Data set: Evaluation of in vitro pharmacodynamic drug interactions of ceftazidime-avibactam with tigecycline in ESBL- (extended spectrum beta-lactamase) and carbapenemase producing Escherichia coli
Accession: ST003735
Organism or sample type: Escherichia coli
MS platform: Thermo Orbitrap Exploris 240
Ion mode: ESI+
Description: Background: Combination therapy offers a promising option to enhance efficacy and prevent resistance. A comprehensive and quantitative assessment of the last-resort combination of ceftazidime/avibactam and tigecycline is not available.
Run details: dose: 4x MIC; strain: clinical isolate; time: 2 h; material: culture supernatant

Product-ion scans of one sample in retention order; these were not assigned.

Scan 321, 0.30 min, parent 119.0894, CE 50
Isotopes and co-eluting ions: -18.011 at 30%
[73.0842 100]
[72.0810 38]
[64.2160 32]
[48.8291 29]
[91.0545 29]
[70.2645 26]
[55.3082 26]
[84.4997 26]

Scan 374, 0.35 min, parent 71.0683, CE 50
[71.0683 100]
[60.7489 5]

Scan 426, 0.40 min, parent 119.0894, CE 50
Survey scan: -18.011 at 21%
[73.0841 100]
[72.0806 28]
[56.0575 26]
[76.3501 23]
[60.5380 23]
[79.3326 23]
[63.7209 22]
[56.7523 22]
[56.2603 21]

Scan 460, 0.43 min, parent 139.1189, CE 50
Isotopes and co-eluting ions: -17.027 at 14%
[70.0651 100]
[92.1103 62]

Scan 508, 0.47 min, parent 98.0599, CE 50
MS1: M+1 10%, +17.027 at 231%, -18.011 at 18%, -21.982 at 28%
[70.0650 100]
[98.0599 24]

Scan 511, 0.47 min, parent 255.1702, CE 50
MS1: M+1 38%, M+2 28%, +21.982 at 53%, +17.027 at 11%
[86.0966 100]
[70.0648 90]
[255.1691 75]
[228.1672 54]
[220.1857 53]
[85.0847 48]
[57.0373 47]

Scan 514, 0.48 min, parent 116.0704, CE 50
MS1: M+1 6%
[70.0650 100]
[116.0705 22]

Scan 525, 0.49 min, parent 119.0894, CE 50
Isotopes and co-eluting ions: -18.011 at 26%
[73.0841 100]
[72.0809 33]
[56.0575 31]
[111.8544 30]

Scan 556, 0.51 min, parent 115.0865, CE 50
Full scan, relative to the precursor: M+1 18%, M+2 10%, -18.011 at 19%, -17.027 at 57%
[70.0650 100]
[115.0868 7]
[97.0765 4]

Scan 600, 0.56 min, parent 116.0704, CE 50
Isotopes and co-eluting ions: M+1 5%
[70.0650 100]
[116.0705 23]

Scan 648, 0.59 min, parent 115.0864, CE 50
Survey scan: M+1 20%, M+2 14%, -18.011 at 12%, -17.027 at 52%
[70.0650 100]
[115.0868 10]
[97.0760 3]

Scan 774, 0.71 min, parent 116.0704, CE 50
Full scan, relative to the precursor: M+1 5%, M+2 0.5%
[70.0650 100]
[116.0705 23]

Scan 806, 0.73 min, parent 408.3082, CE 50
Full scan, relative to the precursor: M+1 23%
[349.4197 100]
[265.9401 88]
[116.1527 86]
[229.7936 83]

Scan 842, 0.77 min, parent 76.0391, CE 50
[76.0393 100]
[59.0676 24]

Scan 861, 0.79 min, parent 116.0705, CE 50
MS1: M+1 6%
[70.0650 100]
[116.0705 23]

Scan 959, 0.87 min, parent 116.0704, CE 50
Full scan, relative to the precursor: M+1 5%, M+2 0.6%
[70.0651 100]
[116.0705 20]

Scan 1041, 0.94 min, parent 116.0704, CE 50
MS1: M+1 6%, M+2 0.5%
[70.0650 100]
[116.0705 21]

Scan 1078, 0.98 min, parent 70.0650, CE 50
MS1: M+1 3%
[70.0650 100]
[43.0542 1]

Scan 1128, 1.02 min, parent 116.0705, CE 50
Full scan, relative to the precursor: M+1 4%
[70.0650 100]
[116.0705 20]

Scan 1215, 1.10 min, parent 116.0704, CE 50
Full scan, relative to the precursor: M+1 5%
[70.0650 100]
[116.0705 19]

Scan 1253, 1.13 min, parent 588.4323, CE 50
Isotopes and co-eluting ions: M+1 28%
[228.4270 100]
[86.0961 49]
[70.0650 24]
[228.3955 20]
[101.3183 11]

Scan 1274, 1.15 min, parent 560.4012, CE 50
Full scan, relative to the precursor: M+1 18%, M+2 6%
[72.0808 100]
[70.0650 55]
[455.3214 34]
[86.0964 33]
[144.9839 29]
[269.1942 29]
[129.0397 25]

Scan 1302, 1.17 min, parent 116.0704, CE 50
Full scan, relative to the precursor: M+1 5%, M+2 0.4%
[70.0650 100]
[116.0705 22]

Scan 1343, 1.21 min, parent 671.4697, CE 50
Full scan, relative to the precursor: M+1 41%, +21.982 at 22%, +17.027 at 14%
[86.0965 100]
[169.1336 84]
[183.1493 54]
[197.1290 41]
[72.0807 38]
[328.2213 37]
[571.6689 30]
[92.8772 28]
[322.3267 25]

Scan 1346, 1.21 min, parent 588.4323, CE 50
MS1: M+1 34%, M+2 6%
[86.0964 100]
[70.0649 21]
[206.7701 21]
[223.2695 20]

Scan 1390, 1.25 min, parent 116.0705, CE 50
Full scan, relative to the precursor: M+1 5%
[70.0650 100]
[116.0705 22]

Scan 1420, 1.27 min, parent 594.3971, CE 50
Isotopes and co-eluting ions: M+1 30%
[110.0714 100]
[214.8851 67]
[81.0555 67]
[84.0339 67]

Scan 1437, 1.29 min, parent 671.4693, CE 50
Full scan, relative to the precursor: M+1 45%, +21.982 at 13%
[169.1340 100]
[86.0962 77]
[183.1503 49]
[379.0556 42]

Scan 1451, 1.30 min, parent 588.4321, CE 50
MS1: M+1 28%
[86.0964 100]
[561.0488 57]
[70.0650 56]
[404.8221 53]
[231.7871 47]

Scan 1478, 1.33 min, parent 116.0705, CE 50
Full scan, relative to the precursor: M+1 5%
[70.0650 100]
[116.0705 22]

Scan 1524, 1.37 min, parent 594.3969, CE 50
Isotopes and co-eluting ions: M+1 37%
[228.4085 100]
[279.8552 36]
[75.0821 33]
[94.4033 28]

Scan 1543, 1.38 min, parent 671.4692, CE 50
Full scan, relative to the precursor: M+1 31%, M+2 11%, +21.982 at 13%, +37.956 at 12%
[86.0964 100]
[423.3325 86]
[169.1319 84]
[246.0814 82]

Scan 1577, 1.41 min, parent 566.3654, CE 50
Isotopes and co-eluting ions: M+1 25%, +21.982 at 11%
[353.0533 100]
[117.0382 92]
[558.4470 89]
[169.1743 86]

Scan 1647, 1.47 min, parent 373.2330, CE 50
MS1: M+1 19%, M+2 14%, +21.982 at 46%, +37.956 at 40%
[86.0964 100]
[129.0548 85]
[59.0490 69]
[103.0714 32]
[115.0855 29]

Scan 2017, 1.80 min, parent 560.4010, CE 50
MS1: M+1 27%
[72.0809 100]
[70.0651 98]
[86.0964 90]
[385.2222 40]
[193.9713 40]
[307.3729 38]

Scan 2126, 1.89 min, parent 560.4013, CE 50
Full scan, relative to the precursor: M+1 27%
[70.0652 100]
[72.0807 93]
[86.0965 68]
[171.1506 50]
[328.9503 40]
[419.1792 38]
[448.4625 35]
[201.0868 35]

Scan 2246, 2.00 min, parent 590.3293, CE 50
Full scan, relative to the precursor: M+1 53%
[251.1509 100]
[110.0713 80]
[70.0652 35]
[86.0962 34]
[166.0613 33]
[183.8442 32]

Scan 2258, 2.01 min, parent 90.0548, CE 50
[44.0494 100]
[90.0551 5]

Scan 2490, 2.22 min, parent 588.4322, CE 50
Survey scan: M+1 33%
[228.4050 100]
[228.4371 46]
[86.0965 20]
[70.0651 16]
[94.9914 7]
[93.4232 7]
[73.4098 7]
[251.5218 7]
[80.2056 7]

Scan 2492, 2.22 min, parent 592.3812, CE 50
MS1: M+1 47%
[228.4027 100]
[228.4355 70]
[70.0650 24]
[244.8719 13]

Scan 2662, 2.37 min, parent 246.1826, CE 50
[86.0963 100]
[87.0996 65]

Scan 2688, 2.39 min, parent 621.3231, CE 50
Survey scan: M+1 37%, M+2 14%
[228.4001 100]
[228.4456 83]
[70.0650 46]
[110.0711 31]
[244.1068 26]
[228.3376 25]
[228.4918 24]
[277.3634 21]

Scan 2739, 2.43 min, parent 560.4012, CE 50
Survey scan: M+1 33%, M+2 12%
[72.0807 100]
[70.0651 95]
[86.0966 69]
[171.1502 37]

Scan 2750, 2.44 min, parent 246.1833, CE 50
[86.0963 100]
[87.0996 65]

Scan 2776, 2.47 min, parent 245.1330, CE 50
[86.0963 100]

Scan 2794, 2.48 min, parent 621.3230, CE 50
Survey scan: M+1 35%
[251.1510 100]
[70.0652 79]
[110.0711 74]
[463.5392 39]

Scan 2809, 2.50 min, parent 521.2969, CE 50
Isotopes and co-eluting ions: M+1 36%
[86.0963 100]
[80.9007 89]
[168.0963 87]
[139.1479 77]

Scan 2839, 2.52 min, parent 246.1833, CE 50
[86.0963 100]
[87.0996 64]
[69.0699 5]

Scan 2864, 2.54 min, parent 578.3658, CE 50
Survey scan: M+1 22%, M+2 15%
[70.0652 100]
[86.0962 55]
[421.9787 48]
[177.1720 43]
[82.9985 38]

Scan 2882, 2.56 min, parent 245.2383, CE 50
[86.0963 100]
[69.0697 8]

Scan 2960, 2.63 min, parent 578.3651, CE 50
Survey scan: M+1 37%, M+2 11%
[70.0650 100]
[72.0807 57]
[86.0963 54]
[206.9503 46]
[71.0586 45]
[404.9485 44]
[120.9671 43]

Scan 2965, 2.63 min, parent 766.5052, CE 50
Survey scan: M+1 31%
[229.1545 100]
[326.2082 84]
[86.0963 34]
[98.0598 30]
[211.1447 29]
[256.2209 26]
[427.3837 25]

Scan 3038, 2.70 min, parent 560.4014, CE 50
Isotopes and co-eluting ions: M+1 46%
[228.4172 100]
[70.0650 60]
[72.0806 35]
[86.0963 33]
[79.4345 15]
[78.3852 14]

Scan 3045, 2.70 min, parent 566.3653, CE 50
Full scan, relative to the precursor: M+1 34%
[228.4185 100]
[228.4642 17]
[228.3744 16]
[76.8243 14]
[76.9434 14]
[87.0900 14]
[219.7406 13]
[159.1037 12]

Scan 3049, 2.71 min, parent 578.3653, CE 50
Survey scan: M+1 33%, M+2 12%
[228.4163 100]
[70.0651 60]
[86.0961 36]
[63.1734 23]
[150.2038 20]
[442.1595 20]
[116.4162 18]

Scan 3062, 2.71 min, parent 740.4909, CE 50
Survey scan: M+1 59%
[169.1336 100]
[197.1288 67]
[171.1497 32]
[106.0560 24]

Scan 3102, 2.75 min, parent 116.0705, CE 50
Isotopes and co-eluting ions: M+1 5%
[70.0650 100]
[116.0705 22]

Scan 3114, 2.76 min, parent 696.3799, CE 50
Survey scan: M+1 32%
[228.4292 100]
[228.3982 53]
[169.1342 48]
[230.5939 28]
[405.5849 27]
[211.1447 26]
[189.1364 25]
[183.3794 24]

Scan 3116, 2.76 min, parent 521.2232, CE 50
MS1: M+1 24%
[228.4328 100]
[228.4007 84]
[86.0963 11]
[251.2943 10]
[172.4011 10]
[176.5690 10]
[315.0001 9]
[69.1977 9]
[87.1991 9]

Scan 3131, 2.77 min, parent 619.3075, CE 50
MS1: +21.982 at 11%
[70.0650 100]
[223.1773 79]
[120.0807 78]
[357.9303 76]
[149.8055 75]
[460.7159 69]
